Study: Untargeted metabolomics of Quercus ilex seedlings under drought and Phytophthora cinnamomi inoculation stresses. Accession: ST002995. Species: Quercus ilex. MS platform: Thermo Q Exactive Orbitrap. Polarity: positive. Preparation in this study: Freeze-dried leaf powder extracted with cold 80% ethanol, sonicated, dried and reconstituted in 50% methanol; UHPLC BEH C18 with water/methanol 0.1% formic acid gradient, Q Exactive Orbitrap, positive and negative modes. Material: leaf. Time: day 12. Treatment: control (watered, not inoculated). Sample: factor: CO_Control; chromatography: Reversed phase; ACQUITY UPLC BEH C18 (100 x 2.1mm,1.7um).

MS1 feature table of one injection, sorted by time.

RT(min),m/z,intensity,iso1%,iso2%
5.11,437.214,2.4e6,25,-
5.11,229.047,2.0e6,-,-
5.11,434.201,1.5e6,-,-
5.12,127.075,6.4e6,10,-
5.12,441.196,4.3e6,20,-
5.12,258.133,2.8e6,21,-
5.12,355.172,2.4e6,17,-
5.12,290.008,2.2e6,-,-
5.12,173.081,1.8e6,-,-
5.12,219.101,1.1e7,15,-
5.12,458.222,7.3e6,21,-
5.12,275.043,5.9e6,11,-
5.12,131.070,5.9e6,7,-
5.12,423.185,5.7e6,17,-
5.12,403.157,4.8e6,-,-
5.12,236.149,3.3e6,10,-
5.12,205.107,1.8e6,-,-
5.12,210.064,1.3e6,-,-
5.13,240.075,1.9e6,-,-
5.13,103.075,1.5e6,-,-
5.13,411.162,4.1e6,17,-
5.14,575.209,2.8e6,30,-
5.14,557.183,2.3e6,31,-
5.14,551.186,2.2e6,29,-
5.14,167.070,2.0e6,-,-
5.14,267.122,2.2e6,20,-
5.14,570.253,2.1e6,30,-
5.14,406.206,1.9e6,-,-
5.15,197.080,7.3e6,10,-
5.15,105.033,5.5e6,8,-
5.15,179.070,5.5e6,10,-
5.15,369.117,5.3e6,18,-
5.15,643.149,1.8e6,28,-
5.16,404.154,6.3e6,16,4
5.16,404.227,3.5e6,19,-
5.16,109.065,3.1e6,9,-
5.16,181.086,2.9e6,11,-
5.16,213.112,2.3e6,-,-
5.16,175.148,2.0e6,14,-
5.16,195.101,1.7e6,-,-
5.16,209.115,1.5e6,-,-
5.16,135.080,1.4e6,-,-
5.16,378.175,1.1e7,17,3
5.16,365.134,8.4e6,18,7
5.16,151.111,8.1e6,11,-
5.17,353.156,9.2e6,17,-
5.17,109.101,8.0e6,9,-
5.17,517.188,2.7e6,22,-
5.17,131.049,2.5e6,-,-
5.17,187.132,2.8e6,12,-
5.17,387.141,2.2e6,21,-
5.19,503.209,6.2e6,24,-
5.19,273.075,5.7e6,18,-
5.19,529.188,3.7e6,25,-
5.19,127.111,1.4e6,-,-
5.19,227.125,7.1e6,11,-
5.19,307.128,6.1e6,15,5
5.19,501.193,5.6e6,24,-
5.19,496.238,1.6e6,19,-
5.20,207.099,2.0e6,-,-
5.20,219.099,8.1e6,-,-
5.20,242.175,5.8e6,13,-
5.20,417.173,2.2e6,-,-
5.21,411.198,7.6e6,21,-
5.21,433.167,6.0e6,20,-
5.22,209.153,9.8e6,15,-
5.22,389.216,9.1e6,20,4
5.22,191.143,2.9e6,15,-
5.22,423.125,2.9e6,20,-
5.22,418.169,1.4e6,38,-
5.23,570.254,9.8e6,28,6
5.23,202.143,3.0e6,10,-
5.23,552.219,1.7e6,44,-
5.23,485.176,1.6e6,25,-
5.23,269.138,1.4e6,-,-
5.23,369.151,9.8e6,17,-
5.23,251.127,5.5e6,15,-
5.23,364.196,4.4e6,21,-
5.23,507.158,2.3e6,21,-
5.23,387.201,2.2e6,19,-
5.23,441.196,2.2e6,18,-
5.23,458.222,1.7e6,22,-
5.23,598.285,1.4e6,27,-
5.24,225.109,7.6e6,11,-
5.24,483.146,5.8e6,21,-
5.24,185.117,4.5e6,11,-
5.24,541.188,1.8e6,-,-
5.24,445.204,1.8e6,19,-
5.24,551.187,1.7e6,30,-
5.24,487.214,3.1e6,21,-
5.24,639.095,2.8e6,28,-
5.25,169.122,1.2e7,11,-
5.25,477.193,9.3e6,23,4
5.25,353.156,3.2e6,-,-
5.25,348.201,2.5e6,13,-
5.25,197.081,2.7e6,11,-
5.25,612.300,2.2e6,34,-
5.25,395.169,1.8e6,-,-
5.26,317.138,2.7e6,21,-
5.26,505.203,2.0e6,24,-
